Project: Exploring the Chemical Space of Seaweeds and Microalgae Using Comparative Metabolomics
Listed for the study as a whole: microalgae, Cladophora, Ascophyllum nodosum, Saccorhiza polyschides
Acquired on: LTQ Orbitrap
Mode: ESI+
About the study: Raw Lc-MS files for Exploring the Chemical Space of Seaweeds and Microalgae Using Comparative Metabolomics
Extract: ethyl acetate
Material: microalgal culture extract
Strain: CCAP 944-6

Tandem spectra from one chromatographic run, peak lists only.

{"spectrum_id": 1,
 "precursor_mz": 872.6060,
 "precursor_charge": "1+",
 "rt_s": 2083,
 "mass_to_charge": [293.708, 295.819, 383.010, 389.392, 419.018, 544.365, 545.367, 562.375, 645.970, 724.535, 749.717, 803.728, 828.615, 829.622],
 "intensity": [52, 51, 49, 60, 71, 1000, 232, 109, 75, 51, 59, 78, 251, 112]}

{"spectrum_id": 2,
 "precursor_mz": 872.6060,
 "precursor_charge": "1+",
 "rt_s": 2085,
 "mass_to_charge": [293.703, 349.115, 389.406, 469.028, 505.191, 544.365, 545.367, 645.974, 667.005, 724.529, 759.262, 808.437, 828.614, 829.617],
 "intensity": [52, 54, 102, 53, 51, 1000, 344, 65, 56, 73, 61, 56, 320, 132]}

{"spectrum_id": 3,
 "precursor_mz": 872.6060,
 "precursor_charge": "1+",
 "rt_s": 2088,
 "mass_to_charge": [307.709, 418.996, 544.365, 545.368, 562.374, 645.971, 652.677, 673.520, 678.585, 712.831, 772.793, 803.722, 828.615, 829.623],
 "intensity": [59, 66, 1000, 250, 83, 82, 66, 119, 59, 60, 58, 89, 167, 134]}

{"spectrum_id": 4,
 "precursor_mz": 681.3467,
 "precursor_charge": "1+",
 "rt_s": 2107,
 "mass_to_charge": [200.932, 203.818, 223.939, 347.095, 356.357, 389.412, 405.138, 406.144, 472.975, 517.892, 518.281, 519.294, 520.298, 645.980],
 "intensity": [49, 181, 39, 70, 38, 35, 122, 33, 43, 39, 130, 1000, 219, 54]}

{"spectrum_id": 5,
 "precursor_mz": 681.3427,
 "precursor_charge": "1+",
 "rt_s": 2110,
 "mass_to_charge": [200.933, 203.810, 203.820, 347.094, 389.392, 391.284, 405.135, 472.980, 518.279, 519.291, 520.295, 539.397, 645.953, 652.572],
 "intensity": [61, 81, 174, 95, 49, 73, 144, 46, 126, 1000, 173, 43, 63, 42]}

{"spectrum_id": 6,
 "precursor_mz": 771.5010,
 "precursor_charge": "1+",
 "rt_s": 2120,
 "mass_to_charge": [203.817, 252.318, 391.285, 469.276, 470.280, 543.291, 544.294],
 "intensity": [78, 21, 22, 1000, 173, 292, 78]}

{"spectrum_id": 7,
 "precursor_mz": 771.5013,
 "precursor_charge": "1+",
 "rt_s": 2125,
 "mass_to_charge": [203.818, 469.276, 470.279, 543.292, 544.295],
 "intensity": [60, 1000, 200, 309, 81]}

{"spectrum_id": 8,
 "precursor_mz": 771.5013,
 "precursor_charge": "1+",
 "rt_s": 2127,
 "mass_to_charge": [203.819, 469.276, 470.280, 471.282, 543.292, 544.296],
 "intensity": [49, 1000, 216, 24, 262, 99]}

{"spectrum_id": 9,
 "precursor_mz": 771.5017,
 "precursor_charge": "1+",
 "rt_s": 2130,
 "mass_to_charge": [203.816, 469.276, 470.279, 543.291, 544.295],
 "intensity": [52, 1000, 201, 313, 84]}

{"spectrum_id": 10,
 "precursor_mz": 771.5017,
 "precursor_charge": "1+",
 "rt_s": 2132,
 "mass_to_charge": [203.817, 469.276, 470.280, 471.283, 543.291, 544.294],
 "intensity": [40, 1000, 229, 34, 293, 90]}

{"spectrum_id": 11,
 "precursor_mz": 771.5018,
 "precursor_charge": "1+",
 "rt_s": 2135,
 "mass_to_charge": [203.816, 469.276, 470.280, 471.284, 543.291, 544.295],
 "intensity": [42, 1000, 251, 26, 290, 96]}

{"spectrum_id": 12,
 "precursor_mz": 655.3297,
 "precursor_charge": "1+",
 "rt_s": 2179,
 "mass_to_charge": [200.927, 203.816, 347.095, 405.137, 448.512, 493.277, 494.281, 645.852],
 "intensity": [21, 78, 87, 165, 27, 1000, 225, 28]}

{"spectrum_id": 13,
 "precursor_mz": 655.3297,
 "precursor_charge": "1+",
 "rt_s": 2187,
 "mass_to_charge": [200.928, 203.814, 347.094, 405.137, 448.493, 493.117, 493.277, 494.281, 538.195, 645.845],
 "intensity": [23, 84, 73, 125, 23, 20, 1000, 225, 20, 20]}

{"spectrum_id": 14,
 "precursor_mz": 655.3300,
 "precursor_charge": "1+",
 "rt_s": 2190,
 "mass_to_charge": [200.927, 203.814, 252.294, 347.095, 364.079, 389.357, 405.137, 418.994, 448.526, 493.277, 493.757, 494.281],
 "intensity": [30, 116, 23, 61, 22, 32, 148, 22, 29, 1000, 24, 203]}

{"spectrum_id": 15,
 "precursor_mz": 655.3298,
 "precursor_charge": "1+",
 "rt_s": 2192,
 "mass_to_charge": [200.928, 203.814, 203.898, 347.096, 350.826, 405.137, 448.535, 493.277, 494.281, 530.642, 538.161, 617.805, 620.029, 645.890],
 "intensity": [32, 128, 31, 81, 24, 116, 53, 1000, 244, 26, 29, 25, 25, 33]}

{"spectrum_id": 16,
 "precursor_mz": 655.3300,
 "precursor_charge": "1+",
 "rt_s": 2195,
 "mass_to_charge": [200.926, 203.815, 240.857, 302.732, 347.095, 389.389, 405.137, 448.517, 473.022, 493.277, 494.280, 523.171, 573.703, 645.867],
 "intensity": [48, 224, 44, 42, 98, 51, 153, 57, 45, 1000, 195, 43, 40, 60]}

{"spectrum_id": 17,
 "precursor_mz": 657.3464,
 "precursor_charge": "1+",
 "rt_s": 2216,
 "mass_to_charge": [200.931, 203.819, 347.096, 374.086, 389.387, 403.126, 405.138, 448.390, 448.528, 495.294, 496.297, 538.194, 617.819, 645.876],
 "intensity": [25, 122, 76, 22, 30, 21, 139, 26, 30, 1000, 182, 23, 23, 21]}

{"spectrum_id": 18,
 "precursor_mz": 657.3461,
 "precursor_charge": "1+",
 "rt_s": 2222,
 "mass_to_charge": [180.067, 200.931, 203.819, 347.096, 389.398, 405.137, 448.526, 495.294, 496.297],
 "intensity": [20, 22, 97, 94, 26, 137, 36, 1000, 185]}

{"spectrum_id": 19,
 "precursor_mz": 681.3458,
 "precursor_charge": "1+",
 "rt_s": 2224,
 "mass_to_charge": [203.816, 252.298, 347.095, 405.138, 448.531, 519.294, 520.297, 645.885],
 "intensity": [77, 25, 80, 135, 24, 1000, 211, 22]}

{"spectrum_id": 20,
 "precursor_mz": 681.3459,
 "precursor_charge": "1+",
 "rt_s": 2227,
 "mass_to_charge": [203.817, 347.096, 363.090, 405.137, 448.531, 519.294, 520.297, 645.888],
 "intensity": [73, 63, 24, 152, 23, 1000, 237, 21]}

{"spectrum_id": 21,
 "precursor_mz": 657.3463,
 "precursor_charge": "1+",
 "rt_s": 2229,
 "mass_to_charge": [203.815, 206.995, 252.298, 256.720, 289.032, 347.095, 389.395, 405.138, 448.532, 476.155, 495.294, 496.297, 597.610, 645.879],
 "intensity": [114, 21, 25, 30, 21, 73, 38, 147, 54, 21, 1000, 181, 21, 29]}

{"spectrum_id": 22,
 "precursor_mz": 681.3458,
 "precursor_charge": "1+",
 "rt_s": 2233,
 "mass_to_charge": [203.815, 347.095, 405.138, 519.294, 520.297],
 "intensity": [70, 51, 121, 1000, 215]}

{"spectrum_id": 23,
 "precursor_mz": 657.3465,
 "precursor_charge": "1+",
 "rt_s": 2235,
 "mass_to_charge": [203.816, 252.297, 262.952, 288.137, 347.095, 389.387, 405.138, 418.967, 465.104, 479.575, 495.293, 496.297, 627.705, 645.879],
 "intensity": [158, 28, 32, 29, 76, 35, 136, 37, 29, 32, 1000, 158, 31, 63]}

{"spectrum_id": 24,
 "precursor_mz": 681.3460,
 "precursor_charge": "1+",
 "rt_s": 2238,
 "mass_to_charge": [200.932, 203.819, 252.315, 347.096, 405.138, 448.505, 448.518, 519.294, 520.296, 527.507, 609.510, 617.825, 645.913, 652.532],
 "intensity": [22, 97, 28, 74, 134, 21, 21, 1000, 225, 24, 23, 22, 28, 29]}

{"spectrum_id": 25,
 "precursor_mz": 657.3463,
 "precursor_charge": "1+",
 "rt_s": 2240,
 "mass_to_charge": [200.932, 203.819, 203.903, 290.810, 293.688, 329.917, 389.386, 405.138, 441.254, 448.538, 495.294, 496.298, 617.662, 642.723],
 "intensity": [75, 349, 78, 61, 57, 57, 93, 130, 60, 103, 1000, 224, 56, 55]}

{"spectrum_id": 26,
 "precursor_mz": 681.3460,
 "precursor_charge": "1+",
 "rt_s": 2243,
 "mass_to_charge": [200.935, 203.813, 203.822, 341.092, 347.096, 373.717, 389.386, 405.138, 519.294, 520.298, 534.823, 538.180, 645.920, 645.986],
 "intensity": [45, 51, 166, 40, 62, 39, 59, 143, 1000, 257, 36, 35, 49, 40]}

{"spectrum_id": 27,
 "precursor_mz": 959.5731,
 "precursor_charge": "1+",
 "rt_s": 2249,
 "mass_to_charge": [389.395, 448.535, 519.296, 645.890, 679.331, 680.339, 681.346, 682.350, 683.363, 684.365, 786.637, 797.517, 803.733, 861.622],
 "intensity": [49, 68, 55, 50, 129, 42, 1000, 292, 335, 108, 41, 104, 51, 42]}

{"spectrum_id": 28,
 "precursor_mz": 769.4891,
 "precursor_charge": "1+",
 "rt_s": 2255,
 "mass_to_charge": [200.934, 203.820, 203.904, 252.310, 467.169, 473.001, 493.278, 494.281, 517.278, 518.282, 551.045, 645.917, 661.251, 711.481],
 "intensity": [32, 123, 28, 29, 32, 31, 1000, 199, 519, 114, 23, 30, 26, 75]}

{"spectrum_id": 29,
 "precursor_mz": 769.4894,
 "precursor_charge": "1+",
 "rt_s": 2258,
 "mass_to_charge": [203.820, 329.407, 352.721, 389.430, 448.545, 493.278, 494.283, 517.278, 518.282, 548.246, 601.604, 645.903, 652.460, 711.481],
 "intensity": [107, 21, 22, 27, 42, 1000, 198, 539, 139, 25, 22, 41, 23, 67]}

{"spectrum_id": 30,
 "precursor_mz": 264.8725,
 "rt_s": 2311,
 "mass_to_charge": [90.985, 107.089, 108.867, 122.061, 145.058, 200.932, 203.816, 203.901, 227.173, 239.282, 243.161, 246.862, 264.872],
 "intensity": [46, 42, 39, 48, 51, 96, 297, 58, 40, 57, 45, 169, 1000]}

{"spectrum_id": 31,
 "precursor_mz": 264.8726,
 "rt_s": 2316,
 "mass_to_charge": [63.078, 66.099, 102.015, 125.989, 135.983, 153.126, 175.906, 177.026, 180.050, 200.934, 203.816, 214.931, 246.861, 264.873],
 "intensity": [76, 69, 70, 66, 75, 75, 73, 69, 63, 95, 387, 86, 136, 1000]}

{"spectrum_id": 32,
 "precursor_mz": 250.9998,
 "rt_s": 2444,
 "mass_to_charge": [92.889, 93.878, 98.984, 113.981, 160.201, 174.992, 176.071, 194.004, 200.863, 200.915, 203.808, 220.009, 237.271, 239.097],
 "intensity": [27, 27, 801, 28, 33, 1000, 31, 30, 32, 41, 199, 30, 32, 34]}

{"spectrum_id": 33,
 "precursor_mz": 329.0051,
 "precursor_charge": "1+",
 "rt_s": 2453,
 "mass_to_charge": [98.984, 174.992, 176.989, 195.122, 203.811, 251.000, 252.003, 252.997],
 "intensity": [123, 320, 157, 29, 85, 533, 107, 1000]}

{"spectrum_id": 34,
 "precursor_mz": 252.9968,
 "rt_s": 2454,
 "mass_to_charge": [63.091, 66.970, 80.040, 95.946, 98.984, 116.916, 174.992, 175.995, 176.989, 188.917, 200.916, 203.807, 203.891, 208.038],
 "intensity": [54, 49, 52, 50, 1000, 51, 719, 61, 654, 51, 77, 349, 79, 49]}

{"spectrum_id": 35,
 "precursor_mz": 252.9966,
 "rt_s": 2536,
 "mass_to_charge": [98.984, 100.062, 112.888, 131.134, 139.940, 160.073, 163.952, 174.992, 176.989, 180.192, 189.865, 200.907, 203.804, 203.888],
 "intensity": [1000, 51, 61, 56, 67, 53, 52, 716, 606, 49, 58, 73, 324, 62]}

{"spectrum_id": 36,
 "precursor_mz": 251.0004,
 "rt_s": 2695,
 "mass_to_charge": [98.984, 103.083, 110.127, 116.984, 145.996, 146.169, 152.201, 174.992, 176.036, 196.078, 200.909, 203.793, 203.807, 214.216],
 "intensity": [739, 23, 28, 24, 24, 28, 23, 1000, 25, 23, 38, 23, 147, 24]}

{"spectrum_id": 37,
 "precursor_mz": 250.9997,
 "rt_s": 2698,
 "mass_to_charge": [88.974, 98.055, 98.984, 124.982, 153.977, 174.992, 175.093, 193.003, 200.909, 203.803, 203.888, 239.750],
 "intensity": [24, 25, 732, 21, 23, 1000, 28, 25, 43, 170, 27, 25]}

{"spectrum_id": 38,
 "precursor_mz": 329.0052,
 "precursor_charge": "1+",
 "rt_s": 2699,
 "mass_to_charge": [98.984, 174.992, 176.989, 195.122, 203.806, 251.000, 252.003, 252.997],
 "intensity": [122, 302, 146, 36, 67, 526, 88, 1000]}

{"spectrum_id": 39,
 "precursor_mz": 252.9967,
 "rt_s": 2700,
 "mass_to_charge": [70.896, 83.060, 89.099, 98.984, 114.977, 134.871, 143.987, 162.923, 174.992, 176.989, 187.923, 200.910, 203.805, 223.791],
 "intensity": [49, 57, 52, 1000, 49, 51, 56, 47, 717, 640, 53, 78, 342, 53]}

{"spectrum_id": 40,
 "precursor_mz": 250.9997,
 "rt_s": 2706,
 "mass_to_charge": [77.909, 83.060, 87.053, 98.984, 107.963, 163.930, 167.072, 174.953, 174.992, 184.062, 200.908, 203.805, 228.894, 232.941],
 "intensity": [22, 36, 23, 672, 28, 25, 22, 34, 1000, 23, 31, 153, 23, 26]}

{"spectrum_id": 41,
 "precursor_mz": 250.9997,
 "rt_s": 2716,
 "mass_to_charge": [55.998, 61.046, 98.984, 102.945, 129.025, 139.950, 141.131, 159.959, 174.992, 183.068, 200.912, 203.803, 247.085],
 "intensity": [23, 23, 762, 23, 23, 34, 28, 24, 1000, 23, 43, 163, 24]}
